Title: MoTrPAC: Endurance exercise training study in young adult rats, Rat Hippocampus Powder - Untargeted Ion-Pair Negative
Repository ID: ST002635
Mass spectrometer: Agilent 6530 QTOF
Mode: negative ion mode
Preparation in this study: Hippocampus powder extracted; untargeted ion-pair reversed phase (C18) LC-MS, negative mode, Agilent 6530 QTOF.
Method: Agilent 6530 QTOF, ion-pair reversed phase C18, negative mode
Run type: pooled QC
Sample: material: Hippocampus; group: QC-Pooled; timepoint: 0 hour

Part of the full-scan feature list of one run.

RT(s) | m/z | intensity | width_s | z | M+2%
110 | 470.039 | 1.6e3 | 13 | - | -
110 | 488.011 | 1.3e3 | 9 | - | -
110 | 239.071 | 1.3e3 | 14 | - | -
110 | 375.134 | 1.2e3 | 7 | - | -
111 | 570.013 | 1.0e3 | 10 | - | -
112 | 230.046 | 2.1e3 | 9 | - | -
112 | 474.968 | 1.3e3 | 14 | - | -
112 | 61.990 | 1.0e3 | 14 | - | -
113 | 216.854 | 1.4e3 | 38 | - | -
113 | 654.945 | 1.0e3 | 7 | - | -
113 | 564.989 | 1.0e3 | 8 | - | -
113 | 217.004 | 2.5e3 | 10 | - | -
113 | 141.017 | 2.1e3 | 12 | - | -
113 | 463.014 | 1.4e3 | 18 | - | -
113 | 565.996 | 1.1e3 | 12 | - | -
113 | 545.015 | 1.0e3 | 7 | - | -
114 | 1037.931 | 4.2e3 | 31 | - | -
114 | 374.993 | 1.4e3 | 6 | - | -
115 | 638.973 | 1.4e3 | 21 | - | -
115 | 660.968 | 1.0e3 | 11 | - | -
116 | 480.985 | 1.6e3 | 18 | - | -
116 | 714.955 | 1.3e3 | 10 | - | -
116 | 496.976 | 1.0e3 | 11 | - | -
117 | 408.960 | 1.4e3 | 9 | - | -
117 | 572.964 | 1.4e3 | 12 | - | -
117 | 556.973 | 1.4e3 | 21 | - | -
117 | 566.982 | 1.2e3 | 6 | - | -
117 | 490.964 | 1.1e3 | 5 | - | -
118 | 414.977 | 1.3e3 | 10 | - | -
118 | 381.009 | 1.2e3 | 18 | - | -
118 | 332.977 | 1.1e3 | 9 | - | -
119 | 234.958 | 4.5e3 | 11 | - | -
119 | 451.042 | 2.0e3 | 8 | - | -
119 | 321.019 | 1.6e3 | 11 | - | -
119 | 621.002 | 1.4e3 | 15 | - | -
119 | 315.002 | 1.0e3 | 9 | - | -
120 | 609.057 | 1.5e3 | 9 | - | -
120 | 479.007 | 1.4e3 | 8 | - | -
120 | 533.043 | 1.4e3 | 7 | - | -
120 | 473.020 | 1.3e3 | 9 | - | -
120 | 561.008 | 1.2e3 | 13 | - | -
120 | 562.988 | 1.1e3 | 20 | - | -
120 | 375.051 | 1.1e3 | 8 | - | -
121 | 496.982 | 1.7e3 | 9 | - | -
121 | 554.999 | 1.3e3 | 8 | - | -
121 | 220.009 | 1.1e3 | 14 | - | -
121 | 670.960 | 1.0e3 | 7 | - | -
122 | 293.051 | 2.9e3 | 10 | - | -
122 | 642.995 | 1.3e3 | 15 | - | -
122 | 590.949 | 1.3e3 | 8 | - | -
122 | 539.014 | 1.1e3 | 7 | - | -
123 | 397.006 | 2.6e3 | 12 | - | -
123 | 375.020 | 1.4e3 | 10 | - | -
123 | 474.973 | 1.2e3 | 6 | - | -
127 | 338.085 | 1.3e3 | 5 | - | -
127 | 541.128 | 1.0e3 | 8 | - | -
128 | 491.158 | 1.0e3 | 4 | - | -
129 | 491.130 | 1.4e3 | 10 | - | -
129 | 506.189 | 1.2e3 | 8 | - | -
129 | 540.107 | 1.1e3 | 5 | - | -
130 | 250.952 | 2.1e3 | 10 | - | -
130 | 492.241 | 2.0e3 | 8 | - | -
130 | 568.225 | 1.3e3 | 9 | - | -
130 | 589.191 | 1.3e3 | 8 | - | -
130 | 392.152 | 1.1e3 | 5 | - | -
130 | 480.200 | 1.1e3 | 6 | - | -
130 | 598.140 | 1.1e3 | 9 | - | -
131 | 339.163 | 2.2e3 | 8 | - | -
131 | 611.181 | 1.4e3 | 8 | - | -
131 | 612.194 | 1.4e3 | 4 | - | -
131 | 354.082 | 1.4e3 | 7 | - | -
131 | 325.041 | 1.3e3 | 10 | - | -
131 | 504.196 | 1.1e3 | 5 | - | -
132 | 180.067 | 4.6e3 | 10 | - | -
132 | 486.222 | 2.2e3 | 9 | - | -
132 | 189.097 | 2.0e3 | 9 | - | -
132 | 415.148 | 1.4e3 | 10 | - | -
132 | 409.129 | 1.2e3 | 9 | - | -
132 | 574.244 | 1.2e3 | 13 | - | -
132 | 497.152 | 1.1e3 | 11 | - | -
133 | 304.102 | 1.2e3 | 10 | - | -
133 | 333.142 | 1.2e3 | 8 | - | -
134 | 629.152 | 1.1e3 | 14 | - | -
135 | 476.078 | 1.1e3 | 5 | - | -
135 | 218.111 | 1.1e3 | 8 | - | -
135 | 523.161 | 1.0e3 | 9 | - | -
135 | 626.144 | 1.0e3 | 10 | - | -
136 | 534.084 | 1.5e3 | 12 | - | -
136 | 458.102 | 1.4e3 | 5 | - | -
137 | 535.198 | 1.4e3 | 11 | - | -
138 | 424.136 | 3.6e3 | 7 | - | -
138 | 523.261 | 1.1e3 | 6 | - | -
139 | 371.189 | 2.7e3 | 13 | - | -
139 | 623.133 | 1.5e3 | 24 | - | -
139 | 605.164 | 1.2e3 | 14 | - | -
139 | 624.240 | 1.1e3 | 10 | - | -
140 | 518.246 | 3.8e3 | 11 | - | -
140 | 618.222 | 1.9e3 | 12 | - | -
140 | 689.295 | 1.7e3 | 9 | - | -
140 | 465.145 | 1.6e3 | 12 | - | -
